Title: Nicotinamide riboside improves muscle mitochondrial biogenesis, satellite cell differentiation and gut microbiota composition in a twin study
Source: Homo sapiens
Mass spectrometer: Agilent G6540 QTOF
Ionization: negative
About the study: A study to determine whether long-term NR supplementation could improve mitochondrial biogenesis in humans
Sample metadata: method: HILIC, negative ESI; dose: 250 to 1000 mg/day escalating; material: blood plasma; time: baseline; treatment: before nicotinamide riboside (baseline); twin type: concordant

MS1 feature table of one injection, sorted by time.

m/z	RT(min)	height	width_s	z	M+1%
525.002	3.61	8.3e2	4	-	-
538.992	3.61	8.2e2	4	-	-
740.998	3.61	8.0e2	6	-	-
187.037	3.62	1.0e3	4	-	-
627.008	3.62	8.9e2	10	-	-
306.999	3.63	1.1e3	16	-	-
598.993	3.63	1.0e3	6	-	-
622.997	3.63	9.9e2	18	-	-
542.994	3.63	9.6e2	12	-	-
653.003	3.63	9.3e2	10	-	-
719.002	3.63	9.0e2	27	-	-
492.997	3.63	8.8e2	7	-	-
283.000	3.63	8.4e2	14	-	-
240.992	3.63	8.3e2	22	-	-
256.985	3.64	1.2e3	13	-	-
423.002	3.64	1.2e3	3	-	-
340.997	3.64	1.1e3	12	-	-
266.989	3.64	1.1e3	8	-	-
496.997	3.64	1.1e3	24	-	-
558.999	3.64	1.0e3	45	-	-
380.994	3.64	1.0e3	18	-	-
769.000	3.64	9.4e2	16	-	-
316.987	3.64	9.4e2	4	-	-
728.995	3.64	8.8e2	6	-	-
392.984	3.64	8.6e2	4	-	-
464.998	3.65	1.2e3	72	-	-
444.988	3.65	1.2e3	12	-	-
580.997	3.65	1.1e3	35	-	-
643.009	3.65	1.1e3	4	-	-
511.000	3.65	1.1e3	22	-	-
602.998	3.65	1.0e3	30	-	-
761.009	3.65	9.4e2	14	-	-
364.994	3.65	9.1e2	25	-	-
418.996	3.66	1.2e3	9	-	-
332.995	3.66	1.1e3	10	-	-
614.995	3.66	1.1e3	14	-	-
526.992	3.66	1.0e3	2	-	-
348.994	3.66	1.0e3	17	-	-
452.997	3.66	9.3e2	6	-	-
623.004	3.66	9.1e2	12	-	-
336.993	3.67	1.2e3	17	-	-
298.995	3.67	1.1e3	24	-	-
596.999	3.67	1.1e3	31	-	-
594.990	3.67	1.0e3	15	-	-
322.999	3.67	9.8e2	4	-	-
430.994	3.67	9.7e2	17	-	-
428.996	3.67	9.5e2	24	-	-
404.996	3.68	1.1e3	15	-	-
587.000	3.68	1.0e3	35	-	-
697.007	3.68	1.0e3	6	-	-
516.992	3.68	1.0e3	9	-	-
290.996	3.68	8.5e2	6	-	-
624.994	3.68	8.1e2	9	-	-
426.992	3.69	1.1e3	14	-	-
454.992	3.69	1.1e3	7	-	-
717.001	3.69	9.9e2	32	-	-
388.992	3.69	9.8e2	7	-	-
571.000	3.69	9.8e2	19	-	-
270.992	3.69	8.6e2	5	-	-
259.001	3.69	8.5e2	4	-	-
677.000	3.70	9.7e2	52	-	-
500.996	3.71	1.2e3	27	-	-
478.996	3.71	1.1e3	31	-	-
370.998	3.71	1.0e3	29	-	-
248.998	3.71	8.8e2	8	-	-
850.998	3.71	8.6e2	9	-	-
763.001	3.71	8.4e2	13	-	-
845.010	3.71	8.1e2	16	-	-
644.995	3.72	1.1e3	17	-	-
643.000	3.72	9.9e2	37	-	-
527.001	3.72	9.5e2	8	-	-
722.999	3.72	9.2e2	32	-	-
360.994	3.72	9.1e2	28	-	-
747.001	3.72	8.8e2	40	-	-
757.002	3.72	8.5e2	37	1	46
520.998	3.73	1.2e3	16	-	-
482.996	3.73	1.1e3	7	-	-
544.996	3.73	1.1e3	14	-	-
693.003	3.73	1.0e3	27	1	44
628.997	3.73	9.0e2	7	-	-
278.990	3.73	8.3e2	4	-	-
619.003	3.74	1.3e3	54	-	-
218.989	3.74	1.3e3	23	-	-
482.988	3.74	1.2e3	6	-	-
680.999	3.74	1.0e3	17	-	-
316.995	3.74	1.0e3	6	-	-
1033.992	3.74	9.7e2	39	-	-
228.991	3.75	1.2e3	4	-	-
402.998	3.75	1.0e3	39	-	-
424.997	3.75	9.7e2	15	-	-
667.000	3.75	9.5e2	35	-	-
671.003	3.75	9.3e2	27	-	-
609.000	3.75	8.6e2	19	-	-
572.997	3.76	1.2e3	45	-	-
452.997	3.76	1.2e3	17	-	-
531.003	3.76	9.6e2	6	-	-
733.003	3.77	1.2e3	46	-	-
528.998	3.77	1.1e3	11	-	-
640.989	3.77	9.5e2	16	-	-
765.010	3.77	8.7e2	9	-	-
487.001	3.78	1.2e3	32	-	-
653.002	3.78	1.0e3	9	-	-
506.998	3.78	9.7e2	9	-	-
396.997	3.78	9.1e2	7	-	-
629.009	3.78	8.8e2	5	-	-
258.997	3.78	8.4e2	6	-	-
376.988	3.79	1.3e3	5	-	-
418.993	3.79	1.3e3	28	-	-
517.001	3.79	1.2e3	7	-	-
342.985	3.79	1.1e3	7	-	-
186.104	3.79	1.1e3	57	-	-
579.000	3.79	1.0e3	44	-	-
659.001	3.79	9.8e2	24	-	-
705.001	3.79	9.2e2	12	-	-
547.000	3.79	8.5e2	5	-	-
292.990	3.80	1.2e3	26	-	-
280.984	3.80	1.1e3	4	-	-
410.995	3.80	1.1e3	24	-	-
508.993	3.80	1.0e3	8	-	-
635.001	3.81	1.1e3	10	-	-
669.009	3.81	9.9e2	8	-	-
645.005	3.81	9.8e2	7	-	-
391.000	3.82	1.3e3	10	-	-
442.994	3.82	1.1e3	21	-	-
630.994	3.82	1.0e3	9	-	-
673.000	3.82	8.1e2	15	-	-
396.992	3.83	1.2e3	14	-	-
404.997	3.83	1.0e3	14	-	-
518.999	3.83	9.5e2	4	-	-
450.997	3.84	1.2e3	36	-	-
616.994	3.84	9.7e2	6	-	-
526.995	3.84	9.5e2	6	-	-
316.993	3.84	9.3e2	7	-	-
332.999	3.84	8.5e2	9	-	-
648.999	3.85	1.0e3	36	-	-
509.000	3.85	8.8e2	7	-	-
694.989	3.85	8.4e2	6	-	-
423.001	3.86	1.2e3	10	-	-
118.993	3.86	1.0e3	8	-	-
648.995	3.86	9.7e2	11	-	-
573.002	3.87	1.2e3	8	-	-
434.990	3.87	1.1e3	15	-	-
304.998	3.87	1.0e3	9	-	-
386.997	3.87	9.9e2	17	-	-
632.999	3.87	9.7e2	6	-	-
602.992	3.88	9.9e2	4	-	-
529.006	3.88	9.6e2	4	-	-
380.993	3.88	8.8e2	9	-	-
113.989	3.88	8.5e2	16	-	-
468.988	3.89	1.2e3	9	-	-
492.994	3.89	8.5e2	16	-	-
751.008	3.89	8.5e2	12	-	-
392.988	3.89	8.3e2	4	-	-
259.002	3.90	1.2e3	10	-	-
388.995	3.90	1.1e3	10	-	-
686.993	3.90	1.0e3	4	-	-
537.000	3.90	9.0e2	7	-	-
549.004	3.90	9.0e2	4	-	-
719.004	3.90	8.7e2	16	-	-
442.990	3.90	8.4e2	6	-	-
644.996	3.90	8.0e2	4	-	-
740.991	3.90	8.0e2	7	-	-
370.995	3.91	1.3e3	43	-	-
412.994	3.91	1.0e3	44	-	-
416.994	3.91	9.2e2	7	-	-
552.991	3.91	8.2e2	6	-	-
978.996	3.91	8.1e2	4	-	-
663.001	3.92	1.3e3	26	-	-
567.002	3.92	9.9e2	12	-	-
392.993	3.92	9.8e2	18	-	-
437.000	3.92	9.8e2	4	-	-
588.998	3.92	9.7e2	17	-	-
354.991	3.92	9.3e2	4	-	-
378.998	3.92	8.6e2	7	-	-
691.001	3.92	8.5e2	15	-	-
340.999	3.93	1.1e3	10	-	-
346.994	3.93	1.1e3	27	-	-
518.993	3.93	1.0e3	7	-	-
296.997	3.93	1.0e3	34	-	-
322.996	3.93	9.9e2	11	-	-
496.993	3.93	8.7e2	6	-	-
306.996	3.94	1.1e3	19	-	-
348.994	3.94	9.3e2	12	-	-
406.989	3.94	9.3e2	4	-	-
192.991	3.94	8.8e2	41	-	-
288.994	3.94	8.5e2	15	-	-
312.994	3.94	8.2e2	9	-	-
527.003	3.94	8.1e2	5	-	-
569.000	3.95	1.3e3	31	-	-
386.992	3.95	1.1e3	24	-	-
458.996	3.95	1.0e3	16	-	-
503.001	3.95	9.7e2	9	-	-
366.998	3.95	9.3e2	12	-	-
398.994	3.95	8.3e2	7	-	-
739.003	3.95	8.2e2	7	-	-
637.001	3.95	8.1e2	7	-	-
885.006	3.95	8.0e2	10	-	-
414.997	3.96	1.2e3	44	-	-
344.984	3.96	1.2e3	4	-	-
629.002	3.96	1.1e3	13	-	-
463.000	3.96	1.0e3	7	-	-
324.995	3.96	1.0e3	13	-	-
334.992	3.96	9.8e2	26	-	-
807.006	3.96	8.8e2	13	-	-
894.994	3.96	8.2e2	7	-	-
436.991	3.97	9.5e2	4	-	-
744.988	3.97	9.3e2	7	-	-
492.999	3.97	8.7e2	6	-	-
428.998	3.98	1.0e3	36	-	-
570.995	3.98	9.9e2	10	-	-
286.986	3.98	9.1e2	6	-	-
538.991	3.98	8.4e2	9	-	-
471.000	3.99	1.1e3	6	-	-
342.986	3.99	1.1e3	8	-	-
424.990	3.99	1.0e3	30	-	-
606.998	3.99	1.0e3	37	-	-
512.997	3.99	9.9e2	18	-	-
615.002	3.99	9.5e2	17	-	-
546.992	3.99	8.5e2	6	-	-
480.997	4.00	1.1e3	51	-	-
644.997	4.00	9.5e2	38	-	-
687.001	4.00	9.4e2	37	-	-
448.994	4.00	9.3e2	6	-	-
753.006	4.00	8.6e2	2	-	-
362.995	4.01	1.2e3	31	-	-
577.000	4.01	1.1e3	31	-	-
621.000	4.01	1.1e3	20	-	-
616.999	4.01	9.8e2	21	-	-
623.001	4.01	9.2e2	6	-	-
476.994	4.02	1.0e3	15	-	-
562.995	4.02	9.5e2	6	-	-
831.010	4.02	8.1e2	6	-	-
274.994	4.02	8.1e2	4	-	-
494.994	4.03	1.2e3	16	-	-
438.996	4.03	1.2e3	49	-	-
318.991	4.03	1.2e3	5	-	-
707.001	4.03	1.2e3	35	-	-
537.000	4.03	1.1e3	31	-	-
625.000	4.03	1.1e3	17	-	-
256.989	4.03	1.0e3	44	-	-
380.998	4.03	9.8e2	9	-	-
526.997	4.03	9.5e2	10	-	-
462.997	4.03	8.9e2	4	-	-
170.944	4.03	8.7e2	8	-	-
516.998	4.03	8.6e2	7	-	-
883.007	4.03	8.0e2	29	-	-
505.002	4.04	1.2e3	22	-	-
514.999	4.04	1.1e3	59	-	-
531.006	4.04	1.1e3	3	-	-
286.994	4.04	1.1e3	7	-	-
550.998	4.04	1.0e3	19	-	-
300.996	4.04	9.8e2	6	-	-
743.007	4.04	9.3e2	22	-	-
755.007	4.04	8.7e2	31	-	-
781.001	4.04	8.6e2	7	-	-
352.993	4.04	8.5e2	4	-	-
242.989	4.04	8.4e2	7	-	-
488.995	4.05	1.3e3	45	-	-
406.994	4.05	1.2e3	46	-	-
632.999	4.05	1.0e3	10	-	-
258.999	4.05	9.5e2	16	-	-
714.997	4.05	9.0e2	29	-	-
388.990	4.05	8.9e2	4	-	-
448.988	4.05	8.5e2	4	-	-
824.999	4.05	8.1e2	12	-	-
130.992	4.06	1.2e3	10	-	-
306.998	4.06	1.1e3	20	-	-
528.999	4.06	1.1e3	20	-	-
581.004	4.06	1.0e3	6	-	-
805.004	4.06	9.5e2	34	-	-
792.999	4.06	9.3e2	16	-	-
638.993	4.06	9.2e2	18	-	-
254.990	4.06	9.1e2	42	-	-
164.072	4.06	8.7e2	5	-	-
705.009	4.06	8.7e2	6	-	-
685.002	4.06	8.5e2	4	-	-
372.995	4.07	1.2e3	22	-	-
582.997	4.07	1.1e3	45	-	-
278.991	4.07	1.1e3	9	-	-
538.998	4.07	1.1e3	51	-	-
664.998	4.07	9.9e2	40	-	-
322.991	4.07	8.5e2	4	-	-
893.002	4.07	8.2e2	9	-	-
524.995	4.08	1.2e3	32	-	-
641.001	4.08	1.0e3	10	-	-
483.000	4.08	9.8e2	7	-	-
615.003	4.08	9.6e2	7	-	-
549.005	4.08	9.5e2	9	-	-
813.010	4.08	9.4e2	20	-	-
745.000	4.08	8.2e2	27	-	-
396.991	4.09	1.2e3	9	-	-
344.989	4.09	1.1e3	10	-	-
474.995	4.09	9.5e2	21	-	-
652.995	4.09	9.3e2	12	-	-
765.006	4.09	8.9e2	14	-	-
558.996	4.09	8.8e2	11	-	-
586.999	4.10	1.2e3	20	-	-
661.000	4.10	1.1e3	43	-	-
751.004	4.10	1.0e3	23	-	-
656.999	4.10	9.5e2	11	-	-
690.998	4.10	8.7e2	12	-	-
708.999	4.10	8.5e2	24	-	-
392.995	4.10	8.0e2	6	-	-
548.996	4.11	1.1e3	21	-	-
598.995	4.11	1.0e3	20	-	-
513.001	4.11	9.3e2	12	-	-
851.005	4.11	8.6e2	38	-	-
502.993	4.11	8.6e2	11	-	-
404.992	4.11	8.1e2	6	-	-
684.995	4.11	8.0e2	4	-	-
649.001	4.13	9.7e2	34	-	-
492.992	4.13	9.2e2	7	-	-
725.004	4.13	8.6e2	30	-	-
462.998	4.14	1.2e3	10	-	-
423.000	4.14	1.2e3	27	-	-
532.998	4.14	1.1e3	28	-	-
502.999	4.14	1.1e3	8	-	-
280.987	4.14	9.9e2	43	-	-
911.008	4.14	8.2e2	21	-	-
458.991	4.15	1.2e3	33	-	-
697.001	4.15	1.2e3	36	-	-
731.000	4.15	1.1e3	20	-	-
639.005	4.15	1.1e3	7	-	-
332.995	4.15	1.1e3	8	-	-
716.997	4.15	1.0e3	15	-	-
556.994	4.15	1.0e3	31	-	-
629.002	4.15	9.5e2	26	-	-
675.000	4.15	9.1e2	44	-	-
769.000	4.15	8.9e2	19	-	-
833.005	4.15	8.7e2	70	-	-
907.008	4.15	8.5e2	25	-	-
863.006	4.15	8.4e2	13	-	-
130.087	4.15	8.1e2	4	-	-
517.001	4.16	1.3e3	6	-	-
567.002	4.16	1.2e3	9	-	-
466.998	4.16	1.2e3	10	-	-
418.996	4.16	1.2e3	10	-	-
402.994	4.16	1.1e3	18	-	-
547.002	4.16	1.1e3	18	-	-
560.999	4.16	1.1e3	42	-	-
647.001	4.16	1.0e3	29	-	-
595.001	4.16	1.0e3	11	-	-
723.004	4.16	1.0e3	12	-	-
590.996	4.16	9.9e2	40	-	-
334.988	4.16	9.6e2	6	-	-
262.994	4.16	9.6e2	37	-	-
667.002	4.16	9.6e2	42	-	-
1047.008	4.16	9.1e2	10	-	-
620.993	4.16	8.9e2	7	-	-
761.005	4.16	8.6e2	31	-	-
821.003	4.16	8.5e2	12	-	-
710.999	4.16	8.3e2	5	-	-
794.992	4.16	8.2e2	15	-	-
901.008	4.16	8.1e2	24	-	-
815.010	4.16	8.1e2	31	-	-
637.000	4.17	1.2e3	32	-	-
318.990	4.17	1.2e3	5	-	-
508.998	4.17	1.1e3	17	-	-
378.999	4.17	1.1e3	10	-	-
436.995	4.17	9.8e2	13	-	-
622.992	4.17	9.6e2	22	-	-
655.005	4.17	9.3e2	6	-	-
881.006	4.17	9.2e2	17	-	-
693.009	4.17	8.8e2	12	-	-
442.995	4.17	8.6e2	26	-	-
861.005	4.17	8.6e2	27	-	-
527.002	4.17	8.3e2	6	-	-
787.000	4.17	8.1e2	39	-	-
819.005	4.17	8.1e2	20	-	-
959.015	4.17	8.0e2	9	-	-
534.997	4.18	1.2e3	30	-	-
368.988	4.18	1.1e3	24	-	-
544.993	4.18	1.1e3	29	-	-
693.000	4.18	1.0e3	6	-	-
452.999	4.18	1.0e3	15	-	-
727.011	4.18	9.7e2	7	-	-
555.001	4.18	9.6e2	15	-	-
380.993	4.18	9.3e2	29	-	-
650.993	4.18	9.2e2	6	-	-
635.004	4.18	8.8e2	12	-	-
694.998	4.18	8.7e2	17	-	-
855.008	4.18	8.5e2	27	-	-
338.995	4.19	1.1e3	2	-	-
430.997	4.19	1.1e3	26	-	-
737.005	4.19	1.1e3	21	-	-
300.993	4.19	1.1e3	21	-	-
650.999	4.19	1.0e3	44	-	-
352.990	4.19	1.0e3	17	-	-
726.999	4.19	8.9e2	18	-	-
609.000	4.19	8.4e2	4	-	-
354.989	4.20	1.2e3	20	-	-
336.991	4.20	1.2e3	32	-	-
481.001	4.20	1.1e3	6	-	-
218.989	4.20	1.1e3	24	-	-
484.994	4.20	1.1e3	21	-	-
610.999	4.20	1.0e3	6	-	-
288.998	4.20	9.5e2	9	-	-
298.996	4.20	9.2e2	23	-	-
550.990	4.20	8.9e2	7	-	-
252.993	4.20	8.5e2	4	-	-
